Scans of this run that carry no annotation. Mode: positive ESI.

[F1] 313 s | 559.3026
LARGE [over 30%]: [261.1564 372.6689 557.3259 244.1108 430.6740 531.6975 369.2151 267.2188 125.0942 213.1056 429.2378 444.2571 399.2062 516.2759 279.1995 135.0876 541.2947 147.0681 473.3324 537.0253 145.0620 245.1318]

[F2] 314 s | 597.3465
LARGE [over 30%]: [595.3414 579.1946 568.8612 491.6585 199.1879 481.2549 138.0484 594.3443 287.1538 339.1731 559.3314 236.1323 577.3950 583.3550 353.2600 125.0944 291.1508 293.1681 309.1693 437.2275 589.0412 202.1908]

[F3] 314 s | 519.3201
LARGE [over 30%]: [519.3267]
MEDIUM [10 to 30%]: [517.2842 516.2382 172.0125 370.1028 517.3405 231.1068 110.1013 320.1951 397.2164 362.8370 417.2327 227.1271 501.3339 261.1039 294.1948 223.0393 273.2618 281.1817 387.0246 249.1461 303.1896]

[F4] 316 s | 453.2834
LARGE [over 30%]: [451.2665 222.1277 417.2978 294.2494 282.9065 304.2198 315.0977 183.1130 451.2177]
MEDIUM [10 to 30%]: [155.0320 265.1729 319.1951 255.0619 265.0627 383.1852 413.2702 298.0788 255.0841 344.2614]
SMALL [up to 10%]: [128.1535]

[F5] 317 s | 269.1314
LARGE [over 30%]: [254.2502 267.1719 128.0746 185.0167 267.1294 264.8036 189.1600 236.2363 251.2081]
MEDIUM [10 to 30%]: [193.7785 233.1992 185.0844 192.1914 265.1438 230.2181 92.9827 251.1639 267.1503 107.0795 109.1011 242.0224 224.2314]

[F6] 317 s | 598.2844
LARGE [over 30%]: [595.3480 323.2188 299.1277 116.0694 165.0648 194.0695 509.3889 566.3338 167.1065 358.1473 361.3296 223.0928 517.7603 475.3046 483.2391 504.2897 276.1118 435.2294 489.2518 527.7808 185.0789 412.1501]

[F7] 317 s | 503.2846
LARGE [over 30%]: [357.2063 201.0970 260.1281 317.7353 390.0651 199.0924 243.1322 267.1504 294.2392 501.3274 277.1678 389.1850 447.2700 259.1628 452.3227 366.9278 239.1175 395.9164 257.1481 307.0730 381.2357 465.3039]

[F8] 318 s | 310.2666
LARGE [over 30%]: [135.0875 141.0885 143.1147 217.1192 291.1947 238.1120 275.2106 237.1149 147.1114 235.2124 199.0951 210.1290 275.2755 109.1001 239.1789 120.8521 119.0494 192.9702 184.7973 303.2621]
MEDIUM [10 to 30%]: [177.1323 123.1185]

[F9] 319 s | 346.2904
LARGE [over 30%]: [227.2079 141.0933 277.1743 327.2530 236.2025 326.1378 106.0111 295.2880 136.0677 262.7798 323.9131 344.2759 163.0813 268.9130 303.1790 189.0176 248.9826]
MEDIUM [10 to 30%]: [283.0670 313.2982]

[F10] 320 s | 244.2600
LARGE [over 30%]: [244.2631]
MEDIUM [10 to 30%]: [242.2916 85.9341 212.2201]
SMALL [up to 10%]: [135.0574 223.1044 202.0943 227.2649 78.9899 141.0885 225.0798 185.1329 229.1440 167.1038 153.1419]

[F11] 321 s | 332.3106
LARGE [over 30%]: [228.0275 303.0956 316.2849 159.8541 278.2487 200.8625 117.0685 294.2759 133.9908 251.2046 270.2756 280.2643 315.3411 223.0954 317.3873 271.3302 244.0668 244.0886 277.2404]
MEDIUM [10 to 30%]: [295.1339 243.7809 243.8710]

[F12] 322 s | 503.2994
LARGE [over 30%]: [501.2781 434.1831 396.6527 361.1740 396.2208 415.1856 178.0631 213.1576 245.1501 277.1840 331.1529 425.7024 437.2949 456.6670 259.1496 291.1775 462.0803 317.1746 387.1258 487.3511 231.1034 309.1093]

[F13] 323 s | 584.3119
LARGE [over 30%]: [584.3049 581.3449 582.1967 566.3666 582.3311 422.2602 435.3081 228.0908 337.0932 395.2076 434.7850 514.7301 433.2301 237.0873 280.1512 545.2476 183.0940 371.1793 385.1276 298.0992 409.2176 457.2119]

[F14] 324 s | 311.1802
LARGE [over 30%]: [309.1344 309.2029 294.1161 261.0822 212.1738 137.0982 273.1761 137.0679 290.1801 275.1949 279.0629 277.1113 294.2219 209.1118 293.1815 293.2122]
MEDIUM [10 to 30%]: [194.0943 188.0966 309.0746 308.8961 125.1052 277.0153]

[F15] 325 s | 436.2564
LARGE [over 30%]: [419.1331 362.9315 383.2784 434.2629 358.2299 260.0060 241.0911 149.1049 293.1815 109.0595 143.0266 419.2880 417.2487 262.0801 276.1414 393.2356 409.8862 297.8862 363.2690 211.0707 215.1295 222.0979]

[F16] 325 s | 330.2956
LARGE [over 30%]: [294.2781]
MEDIUM [10 to 30%]: [295.2851 312.2885 133.0846 175.1326 211.2238 228.2320 189.1187 129.0652 264.2765]
SMALL [up to 10%]: [293.8975 141.0932 315.1963 263.1702 319.6749 135.0064 211.1978 330.2988 137.0911 155.1136 107.0732 123.1140]

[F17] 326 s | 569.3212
LARGE [over 30%]: [567.3497 567.2618 372.6914 131.0535 555.3226 556.3174 384.2334 349.2086 462.8936 421.2503 567.3080 82.0022 251.1478 375.2586 437.1868 562.5833 175.1142 288.1559 396.8074 136.1280 319.2303 413.2292]

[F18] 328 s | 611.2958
LARGE [over 30%]: [107.0856 393.2158 399.1820 430.2813 212.9456 121.0623 140.0455 577.2940 270.1122 331.1784 593.2507 158.0900 315.1580 396.0586 472.2327 525.3871 372.3228 585.7894 193.1554 497.2654 609.3218 609.3761]

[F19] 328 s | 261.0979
LARGE [over 30%]: [231.1035 149.0635 137.1541 243.1754 129.0901 220.0204 243.1475 220.1445 243.2406 259.2491 215.9769 217.0898 209.0456 238.0198 98.9501 93.0786 247.1143]
MEDIUM [10 to 30%]: [183.0105]

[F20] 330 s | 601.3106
LARGE [over 30%]: [583.3101 413.2170 584.3218 585.3458 581.2792]
MEDIUM [10 to 30%]: [97.1036 503.9314 227.1247 337.0938 228.1687 581.3655 313.2275 449.1401 308.1826 331.1673 599.3174 559.3351 105.0725 175.1299 325.1139 123.0764 543.3247]

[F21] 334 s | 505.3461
LARGE [over 30%]: [505.3390 337.1079 462.7001 482.5641 445.7596 295.2599 365.9627 457.2193 107.0874 264.0357 317.1627 397.2429 459.2815 235.0135 147.1111 503.3162]
MEDIUM [10 to 30%]: [483.1895 491.2951 251.1194 345.0326 461.1388 277.1670]

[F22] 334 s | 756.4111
LARGE [over 30%]: [437.1941 226.9614 754.3636 707.4538 171.1073 533.2527 756.4122 747.8507 753.2762 434.4395 439.2026 335.2298 560.0500 127.1142 566.2705 720.3015 317.0606 366.1328 457.2661 380.6635 740.4481 753.4057]

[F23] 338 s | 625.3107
LARGE [over 30%]: [625.3147]
MEDIUM [10 to 30%]: [371.3167 231.1244 223.0952 319.3046 191.1411 217.0602 227.1355 335.1777 311.2788 399.2529 563.3099 164.1451 184.0861 347.2361 203.1480 330.0596 355.2520 431.2059]
SMALL [up to 10%]: [112.0855 303.6673 555.3079]

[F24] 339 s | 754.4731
LARGE [over 30%]: [437.1922 438.1928]
MEDIUM [10 to 30%]: [158.9693 434.4232 365.1372 602.3888 237.1237 123.0830]
SMALL [up to 10%]: [311.1559 243.0199 535.2496 439.2079 379.9302 502.3193 167.1010 401.1004 565.2625 91.0219 295.0037 453.1615 624.3776 752.3428]

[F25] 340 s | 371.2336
LARGE [over 30%]: [371.2375 268.2617 237.1821]
MEDIUM [10 to 30%]: [133.0823 261.1528 209.1261 221.1258 289.1399 369.2871 283.0869 205.1245 324.2819 253.2117 261.1142 256.1147 369.2336 184.0728 306.8669 367.9039 295.1852 233.8589 290.6818]

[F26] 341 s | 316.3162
LARGE [over 30%]: [316.3206]
SMALL [up to 10%]: [279.2388 282.2368 105.0378 295.0209 167.1474 287.8754 235.1358 224.1161 274.2096 103.0422 241.0383 161.0995 281.3080 196.1570 273.2579 253.2559 281.2445 135.0526 150.0394 282.2836 295.1918]

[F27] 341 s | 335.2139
LARGE [over 30%]: [333.1985 333.1695 301.9323 248.8315 136.9885 191.1192 204.1308 245.0707 287.1700 193.1109 223.0864 247.9720 316.1968 261.0722 182.9538 263.0473 249.0922 332.0297]
MEDIUM [10 to 30%]: [332.2292 332.7518 171.9808 228.2228]

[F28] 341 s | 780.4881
LARGE [over 30%]: [437.1934 438.2003]
MEDIUM [10 to 30%]: [612.1690 359.1756 437.2738 589.3975 325.2035 335.2386 485.3011 239.1355 417.7198 531.1229 778.3969 299.2029 364.3087 184.1024 459.2520 242.1644 250.1803 363.2003 469.3388 587.3698]

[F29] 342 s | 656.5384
LARGE [over 30%]: [344.3104 653.3375 621.3181 642.3664 175.1456 423.2868 203.1821 397.2195 365.1791 571.1932 623.4083 183.1180 345.3399 460.5582 537.2040 187.1176 254.1626 484.1705 309.3105 343.2127 289.1431 261.1591]

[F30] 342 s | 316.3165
LARGE [over 30%]: [316.3204]
MEDIUM [10 to 30%]: [283.1739 105.0378 132.9124 231.1094 280.2042 149.0573 259.3162 249.1049 173.1391]
SMALL [up to 10%]: [287.9532 208.9102 295.8592 284.7301 299.2546 180.9912 269.2556 176.0794 209.9241 296.7259]

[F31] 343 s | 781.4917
LARGE [over 30%]: [437.1939 438.1966 365.1347 437.2362 546.2886]
MEDIUM [10 to 30%]: [707.4316 758.5798 439.2115 301.9566 322.1528 776.3837 491.3091 227.2287 97.0683 214.1321 432.2856 427.0050 555.3600 778.3649 779.3758 466.1880 719.3307]

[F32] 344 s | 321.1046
LARGE [over 30%]: [321.1077 282.1399]
MEDIUM [10 to 30%]: [158.1049 183.0884 204.1905 234.7747 207.9131 319.2692 103.0503 297.0551 292.2448 277.2038 314.9241 189.0858 295.1167 183.8352 276.0220 279.2289 319.2408 319.1661]
SMALL [up to 10%]: [263.0764]

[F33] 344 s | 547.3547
LARGE [over 30%]: [547.3586 545.3301 260.2047 111.9213 389.2197 520.1714]
MEDIUM [10 to 30%]: [319.2123 231.0700 275.2026 319.1803 402.3093 273.1461 280.0643 322.1456 419.2386 167.0754 364.9359 527.3181 251.1067 496.3600 250.1520 483.0720]

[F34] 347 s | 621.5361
LARGE [over 30%]: [322.2709 323.2741 619.3830]
MEDIUM [10 to 30%]: [325.2828 607.3582 619.4266 322.3185 507.2659 448.2551 199.1568 523.9829 618.7764 277.1775 339.1142 487.3470 476.2506 519.5775 583.3063 227.1280 300.2714 596.1727 270.9797]

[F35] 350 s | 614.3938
LARGE [over 30%]: [282.2790 300.2884 301.2953]
MEDIUM [10 to 30%]: [283.2816 579.1460 594.3127 281.2615 283.3147 459.7218 581.3350 109.1010 275.1334 303.1210 165.1644 217.0751 149.0562 110.0991 159.1152 171.0947 227.1208 429.2255 235.1116]

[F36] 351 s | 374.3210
LARGE [over 30%]: [374.3261 255.2315]
MEDIUM [10 to 30%]: [149.0602 105.0364]
SMALL [up to 10%]: [255.2010 95.0854 263.1250 186.8157 273.0710 341.7838 167.0677 252.7907 150.0612 189.9737 303.1026 108.0557 357.0855 136.0839 139.0392 256.2372 370.8647 163.9388]

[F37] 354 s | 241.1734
LARGE [over 30%]: [156.9761 151.1192 123.1208 163.0829 125.1387 207.1796 113.0636 223.1731 215.9947 115.0809]

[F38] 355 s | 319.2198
LARGE [over 30%]: [319.2237 317.3225 301.2122]
MEDIUM [10 to 30%]: [149.0565 278.2228 194.8329 100.9380 150.0740 205.8468 294.1541 279.0833 163.1502 181.1550 294.1200 130.9399 259.0862 299.2348 203.0636 303.2211 247.0022]
SMALL [up to 10%]: [316.3075 249.1715]

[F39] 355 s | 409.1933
LARGE [over 30%]: [409.1948 291.1646 103.9456 317.7002 407.2429 138.1328 393.2244]
MEDIUM [10 to 30%]: [369.0777 393.2994 372.2351 388.1103 187.1237 343.1364 247.8036 351.1163 311.1360 321.1078 134.0648 135.0761 353.2940 331.8748 391.9585]

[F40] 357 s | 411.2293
LARGE [over 30%]: [201.9278 301.9055 345.1375 409.1859 287.1574 368.6839 355.3095 409.2947 211.0912 344.1399 370.1606 399.6560 203.1742 389.2089 409.2504 229.1444 343.1478 319.1456 353.1667 203.1089 343.0810 405.1458]

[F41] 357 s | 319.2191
LARGE [over 30%]: [317.3218 301.2142 122.9421 165.0854 299.0970 317.1881 277.1747 264.2179 199.0308 299.1693 245.2224]
MEDIUM [10 to 30%]: [242.2580 301.1624 240.0913]
SMALL [up to 10%]: [280.2316]

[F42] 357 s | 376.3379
LARGE [over 30%]: [376.3427 358.3268]
MEDIUM [10 to 30%]: [255.2433 356.3232 266.1886 340.1969 302.8122 267.1669 280.2283 312.7565 110.1035 250.1527 359.3286 249.1432 227.2623 358.3774 309.2395 130.0532 202.8254 256.1026 167.8227 374.1653]

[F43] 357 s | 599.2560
LARGE [over 30%]: [599.2530 121.0997 313.1171 229.1354 597.3453 469.9613 223.0989 337.0932 519.7735 298.0721 429.1433 597.1315 311.1282 299.1659 223.0632 369.0815 176.1010 555.8024 278.2494 282.1440 528.3347 343.1289]

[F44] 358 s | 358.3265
LARGE [over 30%]: [322.3108 340.3213]
MEDIUM [10 to 30%]: [323.3125 239.2397 341.3235 292.3000 305.2202 113.0614 199.0250 337.6572 123.0832 93.0652 149.0612 135.1245 217.0811 249.9194 306.3096]
SMALL [up to 10%]: [196.2214 293.0821 163.0813 230.1968 305.3037]

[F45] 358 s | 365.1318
LARGE [over 30%]: [365.1355]
MEDIUM [10 to 30%]: [363.2521 211.7913 233.1292 341.1185]
SMALL [up to 10%]: [345.2332 356.2025 363.1743 105.0726 189.1244 246.1080 305.1125 291.1404 323.1139 269.2233 263.1252 291.2763 149.1365 158.9672 313.8552 208.2612 232.1032]

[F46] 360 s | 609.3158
LARGE [over 30%]: [609.3234 607.3413 227.1266 217.1453 593.3276 138.9429 151.1409 607.4293 155.1011 456.7816]
MEDIUM [10 to 30%]: [405.2408 500.6838 157.1303 468.2572 137.8284 512.0641 295.1201 339.1981 566.3279 237.1575 589.3492 607.2791]

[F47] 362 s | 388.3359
LARGE [over 30%]: [388.3375 270.2433]
MEDIUM [10 to 30%]: [386.3397 154.2030 333.2102 307.1359 346.1475 269.2499 354.1846 382.1846 162.9112 366.6953 345.1225 175.0460 269.9391 289.1607 289.2250 301.0586]
SMALL [up to 10%]: [171.0897 269.9947 271.7931 233.1020]

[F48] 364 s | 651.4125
LARGE [over 30%]: [337.1085 277.1875 649.3972 338.1024 491.3066 272.0948 476.2724 382.1064 391.1425 531.1418 557.2617 229.0748 336.2906 375.2820 443.2672 651.4088 246.0735 137.0958 337.1964 339.1032 339.2535 408.2960]

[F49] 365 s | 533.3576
LARGE [over 30%]: [195.7780 471.3286 531.3594 524.7844 408.2673 335.0139 531.4108 183.1368 254.2228 392.2055 519.0098 114.1027 324.9092 135.0433 235.1266 197.1143 336.2938 452.3090 125.1006 288.2064 423.2130 465.2428]

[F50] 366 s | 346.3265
LARGE [over 30%]: [346.3305]
MEDIUM [10 to 30%]: [328.3186]
SMALL [up to 10%]: [310.3093 329.3237 163.0913 248.1196 298.6835 310.1110 109.0927 135.0550 157.0930 190.8003 282.1434 310.0619 95.0863 213.1169 235.1268 163.0733 214.8172 236.0677 312.3167 221.8279]

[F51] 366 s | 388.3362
LARGE [over 30%]: [269.2484]
MEDIUM [10 to 30%]: [229.0747 139.0768 355.7140 331.8668 301.1652 270.2446 374.7268 201.8595 350.6682 386.2061 335.1745 347.1623 118.0547 227.1268 253.0285 253.2593 268.2279 324.8167 175.1115 272.1934 328.2942]

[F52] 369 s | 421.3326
LARGE [over 30%]: [263.2051 249.1076 295.1880 204.1504 217.1186 382.3739 401.3033 383.2813 313.2124 253.1384 243.2121 292.8946 419.2910 233.1559 265.1105 397.8857 318.2702 376.9330 305.1776 190.7752]
MEDIUM [10 to 30%]: [308.1961 363.3288]

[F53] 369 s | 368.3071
LARGE [over 30%]: [366.1376 161.1397 195.1350 205.1640 129.0152 168.9972]
MEDIUM [10 to 30%]: [228.0541 346.2166 181.1302 289.8878 366.2698 277.2166 353.3149 365.1292 112.8791 220.8503 331.2319 349.2600 243.0941 325.1887 279.8973 125.0270]

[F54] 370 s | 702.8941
LARGE [over 30%]: [699.9169 617.8939 644.3883 306.2286 421.3352 372.2412 637.8470 211.1366 286.9842 547.3628 700.9098 231.1574 613.8585 394.2495 499.3124 221.1609 513.2847 321.2027 365.1296 638.0230 205.1583 692.8552]

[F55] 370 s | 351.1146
LARGE [over 30%]: [295.1609 209.0223 272.9059 293.1265 324.2028 101.8697 349.1930 305.1814 237.1084 277.2069 333.2384 348.3459 349.1301 128.9904 297.7173 90.9023 349.2640]
MEDIUM [10 to 30%]: [219.0764]

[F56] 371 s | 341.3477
LARGE [over 30%]: [341.3511]
MEDIUM [10 to 30%]: [296.2946 105.0291 207.7638 111.1330 257.1475 114.8736 322.2562]
SMALL [up to 10%]: [319.2086 312.1855 231.2061 297.2985 295.1883 239.1292 185.8429 322.3134 336.0273 99.9026 337.1629 301.0786 163.0742 336.1550]

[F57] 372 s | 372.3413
LARGE [over 30%]: [336.3246 354.3361]
MEDIUM [10 to 30%]: [307.3140 337.3268 355.3412 233.1751 340.9241 111.1166 370.3559 133.1079 136.0587 134.1063 147.1237 329.2079 316.3216 233.1478 289.1473 333.1886 325.6712 270.2870 334.3181 281.2354]

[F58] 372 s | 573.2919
LARGE [over 30%]: [313.2721 314.2814 95.0879 218.1913 203.0919 133.0045 201.0520 221.1293 98.9820 134.0879 181.1363 209.0834 251.1768 570.1583 163.1095 337.1092 394.2472 450.2682 537.3671 570.4055 349.2057 94.0220]

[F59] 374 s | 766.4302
LARGE [over 30%]: [729.4299 554.7095 766.4304 601.3019 450.7793 451.2034 764.4253 143.8254 727.1848 146.9861 479.3446 577.3045 319.1491 351.2169 578.3427 294.9328 299.1485 251.1231 475.2920 610.3943 762.4550 763.4337]

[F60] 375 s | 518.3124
LARGE [over 30%]: [373.1866 459.2423 515.3069 296.1944 237.0377 514.2729 204.1135 329.1814 432.6907 315.2805 347.1877 329.2102 445.8723 510.2682 349.1895 498.2857 389.1446 119.0492 291.1635 375.2387 477.7014 311.1768]

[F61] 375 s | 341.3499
LARGE [over 30%]: [341.3511 296.2929]
MEDIUM [10 to 30%]: [297.3128 163.0808 314.0695 247.1420 236.2937 188.2190 284.0819 174.0698 105.0316 181.0981 185.1136 339.2564 227.0604 240.1520 243.0197 323.2542 155.1505 302.1886]
SMALL [up to 10%]: [339.1080 331.2212]

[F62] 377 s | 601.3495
LARGE [over 30%]: [357.1374 109.0301 567.0094 598.2967 283.1466 207.8382 477.7795 599.3652 304.1319 583.3598 231.1362 319.2083 363.1542 365.1435 135.0038 399.2664 581.4125 337.1005 391.2079 566.3840 599.3243 413.2040]

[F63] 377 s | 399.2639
LARGE [over 30%]: [399.2679 357.1485]
MEDIUM [10 to 30%]: [358.1468 381.2468 259.8036 295.1818 389.2316 171.1050 296.2976 356.1646 396.2128 381.2935 397.3388 107.0423 372.2918 397.1483 313.1818 360.9849 143.9086]
SMALL [up to 10%]: [165.0543 356.3674 128.1690]

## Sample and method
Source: Homo sapiens
Mass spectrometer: maXis
Method: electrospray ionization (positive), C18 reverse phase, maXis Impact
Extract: ethanol-water (1:1)
Material: skin swab
Clinical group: healthy
Dataset: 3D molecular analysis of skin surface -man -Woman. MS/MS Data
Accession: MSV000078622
